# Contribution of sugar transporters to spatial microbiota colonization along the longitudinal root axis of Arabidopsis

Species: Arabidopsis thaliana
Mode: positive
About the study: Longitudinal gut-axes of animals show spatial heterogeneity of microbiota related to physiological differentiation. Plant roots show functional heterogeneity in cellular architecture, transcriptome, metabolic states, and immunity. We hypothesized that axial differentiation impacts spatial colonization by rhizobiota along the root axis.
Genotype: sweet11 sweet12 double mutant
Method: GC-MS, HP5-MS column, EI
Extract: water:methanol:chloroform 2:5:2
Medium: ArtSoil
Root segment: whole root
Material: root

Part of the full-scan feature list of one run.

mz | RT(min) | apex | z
202.1 | 11.25 | 2.1e4 | 1
149.0 | 11.25 | 1.2e4 | -
73.1 | 11.25 | 1.5e5 | 1
156.1 | 11.27 | 4.9e5 | 1
258.1 | 11.27 | 5.4e4 | 1
230.1 | 11.27 | 4.2e4 | 1
84.1 | 11.28 | 2.4e4 | -
174.1 | 11.33 | 8.4e4 | 1
304.1 | 11.33 | 2.8e4 | 1
73.1 | 11.39 | 5.1e4 | 1
173.1 | 11.39 | 5.0e4 | 1
155.1 | 11.39 | 3.8e4 | -
97.1 | 11.39 | 3.6e4 | 1
117.0 | 11.39 | 2.6e4 | 1
229.1 | 11.39 | 1.8e4 | 1
245.1 | 11.39 | 1.7e4 | 1
159.1 | 11.39 | 1.6e4 | 1
231.1 | 11.39 | 1.6e4 | 1
83.1 | 11.39 | 1.6e4 | -
157.1 | 11.39 | 1.5e4 | 1
213.1 | 11.39 | 1.4e4 | 1
314.1 | 11.40 | 2.0e4 | 1
263.2 | 11.46 | 8.4e4 | 1
278.2 | 11.46 | 1.6e4 | 1
239.0 | 11.51 | 3.3e4 | 1
342.1 | 11.51 | 1.8e4 | 1
207.0 | 11.62 | 1.3e4 | 1
221.1 | 11.63 | 4.0e4 | 1
383.2 | 11.79 | 2.3e4 | 1
363.1 | 11.79 | 2.0e4 | 1
148.1 | 11.81 | 2.1e5 | 1
174.1 | 11.81 | 9.9e4 | 1
133.1 | 11.81 | 1.7e4 | -
159.1 | 11.93 | 1.5e4 | 1
306.1 | 11.94 | 1.3e4 | 1
73.1 | 12.04 | 5.1e4 | 1
342.1 | 12.04 | 7.4e4 | 1
239.0 | 12.04 | 5.1e4 | 1
246.1 | 12.18 | 9.7e4 | 1
128.1 | 12.18 | 2.1e4 | -
156.1 | 12.18 | 2.0e4 | 1
218.1 | 12.28 | 1.2e4 | 1
174.1 | 12.35 | 1.5e4 | 1
207.0 | 12.50 | 1.2e4 | 1
355.1 | 12.50 | 1.9e5 | 1
73.1 | 12.50 | 9.0e4 | 1
221.1 | 12.50 | 6.4e4 | 1
281.0 | 12.50 | 5.2e4 | 1
401.0 | 12.50 | 4.6e4 | 1
415.1 | 12.50 | 1.8e4 | 1
267.0 | 12.50 | 1.5e4 | 1
326.9 | 12.50 | 1.3e4 | 1
73.1 | 12.67 | 5.0e4 | -
116.1 | 12.67 | 2.8e4 | -
231.1 | 12.67 | 2.8e4 | 1
141.1 | 12.67 | 1.7e4 | 1
132.1 | 12.67 | 1.6e4 | -
188.1 | 12.67 | 1.3e4 | -
117.1 | 12.67 | 1.2e4 | -
103.0 | 12.82 | 1.3e4 | 1
217.1 | 12.82 | 1.3e4 | 1
173.1 | 12.86 | 3.6e4 | 1
156.1 | 12.86 | 2.6e4 | -
155.1 | 12.86 | 2.0e4 | -
277.2 | 12.91 | 3.7e4 | 1
292.2 | 12.91 | 1.8e4 | 1
97.1 | 12.96 | 1.9e4 | 1
100.1 | 13.02 | 1.3e4 | -
204.1 | 13.04 | 2.8e4 | 1
217.1 | 13.04 | 2.6e4 | 1
221.1 | 13.08 | 1.6e4 | 1
197.1 | 13.13 | 1.4e4 | 1
217.1 | 13.26 | 2.0e5 | -
73.1 | 13.26 | 1.5e5 | 1
205.1 | 13.26 | 1.0e5 | 1
319.1 | 13.26 | 9.3e4 | 1
103.1 | 13.26 | 7.3e4 | 1
307.1 | 13.26 | 6.3e4 | 1
218.1 | 13.26 | 5.4e4 | -
129.1 | 13.26 | 4.8e4 | 1
189.1 | 13.26 | 4.1e4 | 1
204.1 | 13.26 | 3.7e4 | -
117.0 | 13.26 | 2.7e4 | 1
203.1 | 13.26 | 2.4e4 | -
219.1 | 13.26 | 2.1e4 | 1
133.0 | 13.26 | 1.9e4 | -
227.1 | 13.26 | 1.8e4 | 1
277.1 | 13.26 | 1.7e4 | -
317.1 | 13.26 | 1.4e4 | 1
191.0 | 13.26 | 1.9e4 | 1
332.1 | 13.26 | 1.5e4 | -
243.1 | 13.26 | 1.5e4 | 1
117.1 | 13.43 | 2.2e4 | 1
243.1 | 13.51 | 1.5e4 | 1
171.0 | 13.51 | 1.5e4 | -
333.1 | 13.52 | 1.5e4 | -
217.1 | 13.52 | 2.8e4 | -
205.1 | 13.52 | 2.6e4 | 1
103.1 | 13.52 | 1.3e4 | 1
292.1 | 13.52 | 1.2e4 | -
299.1 | 13.53 | 2.6e4 | 1
357.1 | 13.53 | 2.4e4 | 1
156.1 | 13.56 | 2.7e5 | 1
131.0 | 13.56 | 2.6e4 | -
126.0 | 13.56 | 1.6e4 | -
145.1 | 13.56 | 1.4e4 | -
139.0 | 13.56 | 1.2e4 | -
100.0 | 13.56 | 1.2e4 | -
73.1 | 13.56 | 1.4e5 | -
155.1 | 13.56 | 1.4e5 | -
245.1 | 13.56 | 8.7e4 | 1
203.1 | 13.56 | 3.5e4 | -
128.1 | 13.56 | 2.3e4 | -
347.2 | 13.56 | 2.2e4 | 1
74.1 | 13.56 | 1.9e4 | -
229.1 | 13.56 | 1.7e4 | -
133.0 | 13.56 | 1.3e4 | -
227.1 | 13.56 | 1.3e4 | -
218.1 | 13.57 | 2.7e4 | -
219.1 | 13.57 | 1.3e4 | 1
232.1 | 13.57 | 1.2e4 | 1
217.1 | 13.58 | 9.6e4 | -
292.1 | 13.62 | 1.5e4 | 1
295.1 | 13.69 | 1.5e4 | 1
214.1 | 13.82 | 1.2e4 | 1
73.1 | 13.89 | 9.4e4 | 1
355.1 | 13.89 | 6.5e4 | 1
221.1 | 13.89 | 5.7e4 | 1
430.1 | 13.89 | 5.5e4 | -
341.0 | 13.89 | 4.7e4 | 1
431.1 | 13.89 | 3.5e4 | 1
429.1 | 13.89 | 1.2e5 | -
281.0 | 13.89 | 3.1e4 | 1
207.0 | 13.89 | 2.7e4 | 1
401.0 | 13.89 | 1.9e4 | 1
204.1 | 13.97 | 1.7e4 | 1
73.1 | 14.01 | 4.9e4 | 1
375.1 | 14.01 | 1.9e4 | 1
347.1 | 14.01 | 1.8e4 | 1
273.1 | 14.01 | 7.7e4 | 1
363.2 | 14.01 | 1.8e4 | 1
258.2 | 14.08 | 2.4e4 | 1
285.2 | 14.08 | 1.6e4 | 1
117.0 | 14.09 | 1.7e4 | -
118.1 | 14.11 | 2.5e4 | -
209.1 | 14.11 | 2.2e4 | 1
224.1 | 14.11 | 2.2e4 | 1
73.1 | 14.28 | 5.5e4 | 1
173.0 | 14.28 | 2.1e4 | 1
157.0 | 14.28 | 1.8e4 | 1
316.1 | 14.28 | 1.5e4 | 1
290.1 | 14.29 | 1.8e4 | 1
245.1 | 14.39 | 1.5e4 | -
327.0 | 14.43 | 1.7e4 | 1
405.1 | 14.43 | 1.5e4 | 1
103.0 | 14.53 | 1.6e4 | -
217.1 | 14.53 | 1.9e4 | -
307.1 | 14.53 | 1.3e4 | 1
205.1 | 14.59 | 1.5e4 | 1
217.1 | 14.59 | 2.8e4 | 1
73.1 | 14.60 | 1.8e5 | 1
188.1 | 14.60 | 7.2e4 | -
201.1 | 14.60 | 3.0e4 | -
261.1 | 14.60 | 2.7e4 | 1
146.1 | 14.60 | 2.0e4 | -
130.0 | 14.60 | 1.3e4 | -
331.1 | 14.60 | 2.1e5 | 1
431.2 | 14.60 | 6.1e4 | 1
187.1 | 14.60 | 5.8e4 | -
446.2 | 14.60 | 5.7e4 | 1
243.1 | 14.60 | 4.9e4 | 1
100.0 | 14.60 | 4.3e4 | -
189.1 | 14.60 | 4.2e4 | -
171.1 | 14.60 | 2.6e4 | -
316.1 | 14.60 | 2.4e4 | -
357.1 | 14.60 | 2.2e4 | 1
173.1 | 14.60 | 1.8e4 | -
356.1 | 14.60 | 1.6e4 | -
330.1 | 14.60 | 1.5e4 | -
190.1 | 14.60 | 1.2e4 | -
172.0 | 14.60 | 1.2e4 | -
103.0 | 14.60 | 1.3e4 | -
307.1 | 14.61 | 1.3e4 | 1
518.3 | 14.64 | 2.1e4 | 1
428.2 | 14.64 | 1.4e4 | 1
306.1 | 14.75 | 1.8e4 | -
205.1 | 14.75 | 8.3e5 | 1
73.1 | 14.75 | 6.3e5 | 1
147.1 | 14.75 | 5.5e5 | 1
160.1 | 14.75 | 4.2e5 | 1
217.1 | 14.75 | 3.7e5 | 1
103.1 | 14.75 | 1.5e5 | 1
157.0 | 14.75 | 1.4e5 | 1
129.1 | 14.75 | 1.2e5 | -
229.1 | 14.75 | 1.1e5 | 1
117.0 | 14.75 | 1.0e5 | 1
189.1 | 14.75 | 8.8e4 | -
191.1 | 14.75 | 4.9e4 | 1
89.0 | 14.75 | 3.7e4 | 1
131.0 | 14.75 | 3.0e4 | -
262.1 | 14.75 | 2.8e4 | 1
130.1 | 14.75 | 2.8e4 | -
201.1 | 14.75 | 2.6e4 | -
233.1 | 14.75 | 2.5e4 | -
221.1 | 14.75 | 2.1e4 | 1
163.0 | 14.75 | 2.0e4 | 1
232.1 | 14.75 | 1.7e4 | -
143.0 | 14.75 | 1.7e4 | -
101.0 | 14.75 | 1.5e4 | -
300.1 | 14.75 | 1.4e4 | 1
246.1 | 14.75 | 1.3e4 | -
269.1 | 14.75 | 1.2e4 | -
319.2 | 14.75 | 1.2e6 | 1
204.1 | 14.75 | 9.0e4 | -
133.0 | 14.75 | 8.5e4 | 1
291.1 | 14.75 | 5.1e4 | 1
307.1 | 14.75 | 4.9e4 | 1
305.1 | 14.75 | 4.5e4 | -
231.1 | 14.75 | 4.4e4 | -
277.1 | 14.75 | 4.0e4 | -
364.2 | 14.75 | 3.8e4 | -
274.1 | 14.75 | 3.0e4 | -
216.1 | 14.75 | 2.7e4 | -
190.1 | 14.75 | 2.2e4 | -
365.2 | 14.75 | 1.8e4 | -
234.1 | 14.75 | 1.6e4 | -
100.0 | 14.75 | 1.6e4 | -
374.2 | 14.75 | 1.4e4 | 1
244.1 | 14.75 | 1.4e4 | -
177.1 | 14.75 | 1.4e4 | 1
278.1 | 14.75 | 1.3e4 | -
376.2 | 14.75 | 1.3e4 | 1
203.1 | 14.75 | 1.3e4 | -
174.1 | 14.80 | 2.7e4 | -
317.2 | 14.80 | 1.8e4 | 1
156.1 | 14.80 | 1.6e4 | -
73.1 | 14.91 | 1.2e5 | 1
160.1 | 14.91 | 5.2e4 | 1
129.0 | 14.91 | 2.1e4 | -
157.0 | 14.91 | 2.1e4 | 1
117.0 | 14.91 | 1.8e4 | 1
204.1 | 14.91 | 1.6e4 | -
189.0 | 14.91 | 1.4e4 | -
319.2 | 14.91 | 1.6e5 | 1
205.1 | 14.91 | 1.2e5 | 1
217.1 | 14.91 | 5.0e4 | -
103.1 | 14.91 | 4.1e4 | 1
133.0 | 14.91 | 1.9e4 | -
229.1 | 14.91 | 1.7e4 | -
218.1 | 14.95 | 2.9e4 | 1
281.0 | 15.13 | 9.7e4 | 1
73.1 | 15.13 | 8.0e4 | 1
221.1 | 15.13 | 5.4e4 | 1
429.1 | 15.13 | 4.4e4 | 1
355.1 | 15.13 | 4.3e4 | 1
341.0 | 15.13 | 3.4e4 | 1
207.0 | 15.13 | 2.8e4 | 1
504.2 | 15.13 | 2.3e4 | -
431.1 | 15.13 | 1.4e4 | 1
503.2 | 15.13 | 4.2e4 | -
415.0 | 15.13 | 2.0e4 | 1
505.2 | 15.13 | 1.6e4 | 1
217.1 | 15.33 | 1.4e4 | -
204.1 | 15.34 | 2.5e4 | -
191.1 | 15.34 | 1.2e4 | 1
293.2 | 15.44 | 4.2e4 | 1
117.0 | 15.53 | 1.3e4 | 1
292.1 | 15.55 | 2.4e4 | 1
217.1 | 15.55 | 1.8e4 | 1
319.1 | 15.55 | 1.5e4 | 1
205.1 | 15.55 | 1.3e4 | 1
73.1 | 15.63 | 3.0e5 | 1
132.0 | 15.63 | 3.0e5 | -
75.0 | 15.63 | 2.3e5 | 1
129.0 | 15.63 | 2.2e5 | 1
133.0 | 15.63 | 5.8e4 | -
69.1 | 15.63 | 4.0e4 | -
83.1 | 15.63 | 2.7e4 | -
98.1 | 15.63 | 2.2e4 | -
159.1 | 15.63 | 2.1e4 | 1
81.1 | 15.63 | 2.0e4 | -
67.1 | 15.63 | 1.6e4 | -
72.1 | 15.63 | 1.3e4 | -
71.1 | 15.63 | 1.2e4 | -
313.3 | 15.64 | 7.3e5 | 1
117.0 | 15.64 | 5.4e5 | 1
145.1 | 15.64 | 1.9e5 | 1
131.0 | 15.64 | 8.9e4 | -
328.3 | 15.64 | 7.0e4 | 1
201.1 | 15.64 | 6.7e4 | 1
285.2 | 15.64 | 4.0e4 | 1
269.2 | 15.64 | 3.8e4 | 1
116.1 | 15.64 | 2.9e4 | -
97.1 | 15.64 | 2.5e4 | -
187.1 | 15.64 | 2.5e4 | -
95.1 | 15.64 | 2.4e4 | -
185.1 | 15.64 | 2.3e4 | 1
243.2 | 15.64 | 1.9e4 | 1
143.0 | 15.64 | 1.9e4 | -
134.0 | 15.64 | 1.6e4 | -
229.1 | 15.64 | 1.6e4 | -
171.1 | 15.64 | 1.6e4 | 1
257.2 | 15.64 | 1.4e4 | 1
111.1 | 15.64 | 1.4e4 | -
84.1 | 15.64 | 1.3e4 | -
61.0 | 15.64 | 1.2e4 | 1
282.2 | 15.70 | 1.2e4 | 1
259.1 | 15.94 | 5.3e4 | 1
73.1 | 15.94 | 3.7e4 | -
189.1 | 15.94 | 2.8e4 | 1
100.0 | 15.95 | 1.8e4 | -
159.0 | 16.00 | 1.2e4 | 1
258.1 | 16.00 | 3.3e4 | -
217.1 | 16.11 | 1.6e4 | -
204.1 | 16.12 | 1.5e4 | -
204.1 | 16.24 | 2.5e4 | -
133.0 | 16.24 | 1.4e4 | -
305.1 | 16.24 | 1.3e5 | 1
217.1 | 16.24 | 1.2e5 | 1
318.1 | 16.24 | 6.8e4 | -
191.1 | 16.24 | 5.9e4 | 1
265.1 | 16.24 | 3.0e4 | 1
319.1 | 16.24 | 2.8e4 | -
129.0 | 16.24 | 1.5e4 | 1
432.2 | 16.24 | 1.4e4 | -
320.1 | 16.24 | 1.3e4 | 1
73.1 | 16.25 | 1.0e5 | 1
355.1 | 16.26 | 1.6e5 | 1
281.0 | 16.26 | 7.9e4 | 1
221.1 | 16.26 | 7.8e4 | 1
207.0 | 16.26 | 3.2e4 | 1
295.1 | 16.26 | 1.4e4 | 1
267.0 | 16.26 | 1.2e4 | 1
429.1 | 16.27 | 2.7e4 | 1
341.0 | 16.27 | 2.5e4 | 1
415.0 | 16.27 | 1.7e4 | 1
503.2 | 16.27 | 1.7e4 | 1
333.1 | 16.97 | 1.3e4 | 1
357.2 | 16.99 | 3.4e4 | 1
117.0 | 17.05 | 5.0e5 | 1
132.0 | 17.05 | 2.8e5 | -
73.1 | 17.05 | 2.7e5 | 1
129.0 | 17.05 | 2.1e5 | 1
75.0 | 17.05 | 2.0e5 | 1
145.1 | 17.05 | 2.0e5 | 1
131.0 | 17.05 | 7.4e4 | -
133.0 | 17.05 | 6.4e4 | -
69.1 | 17.05 | 4.3e4 | -
97.1 | 17.05 | 2.7e4 | -
116.1 | 17.05 | 2.6e4 | -
257.2 | 17.05 | 2.6e4 | 1
95.1 | 17.05 | 2.5e4 | -
185.1 | 17.05 | 2.4e4 | 1
187.1 | 17.05 | 2.4e4 | -
81.1 | 17.05 | 2.1e4 | -
98.1 | 17.05 | 2.0e4 | -
143.0 | 17.05 | 1.9e4 | -
134.0 | 17.05 | 1.8e4 | -
71.1 | 17.05 | 1.5e4 | -
67.1 | 17.05 | 1.5e4 | -
171.1 | 17.05 | 1.5e4 | 1
84.1 | 17.05 | 1.3e4 | -
341.3 | 17.06 | 6.7e5 | 1
356.3 | 17.06 | 9.1e4 | 1
201.1 | 17.06 | 7.4e4 | -
313.2 | 17.06 | 4.4e4 | 1
297.2 | 17.06 | 3.8e4 | 1
83.1 | 17.06 | 2.8e4 | -
159.1 | 17.06 | 2.1e4 | 1
111.1 | 17.06 | 1.7e4 | -
243.1 | 17.06 | 1.4e4 | -
271.2 | 17.06 | 1.2e4 | 1
202.1 | 17.08 | 1.5e4 | -
299.1 | 17.09 | 1.8e4 | 1
227.0 | 17.09 | 1.7e4 | 1
242.1 | 17.12 | 1.3e4 | -
156.1 | 17.12 | 1.2e4 | -
414.2 | 17.12 | 3.5e4 | 1
333.1 | 17.20 | 1.3e4 | -
355.1 | 17.29 | 1.3e5 | 1
429.1 | 17.29 | 1.3e5 | 1
73.1 | 17.29 | 9.2e4 | 1
221.1 | 17.29 | 8.9e4 | 1
281.0 | 17.29 | 7.3e4 | 1
207.0 | 17.29 | 4.3e4 | 1
431.1 | 17.29 | 4.1e4 | 1
341.0 | 17.29 | 3.1e4 | 1
295.1 | 17.29 | 2.5e4 | 1
401.0 | 17.29 | 1.4e4 | 1
267.0 | 17.29 | 1.4e4 | 1
415.1 | 17.29 | 1.3e4 | -
299.1 | 17.92 | 1.4e4 | 1
387.1 | 17.92 | 1.3e4 | 1
221.1 | 18.24 | 1.1e5 | 1
73.1 | 18.24 | 1.0e5 | 1
207.0 | 18.24 | 5.0e4 | 1
295.1 | 18.24 | 3.2e4 | 1
267.0 | 18.24 | 1.4e4 | 1
281.0 | 18.24 | 1.0e5 | 1
355.1 | 18.24 | 1.0e5 | 1
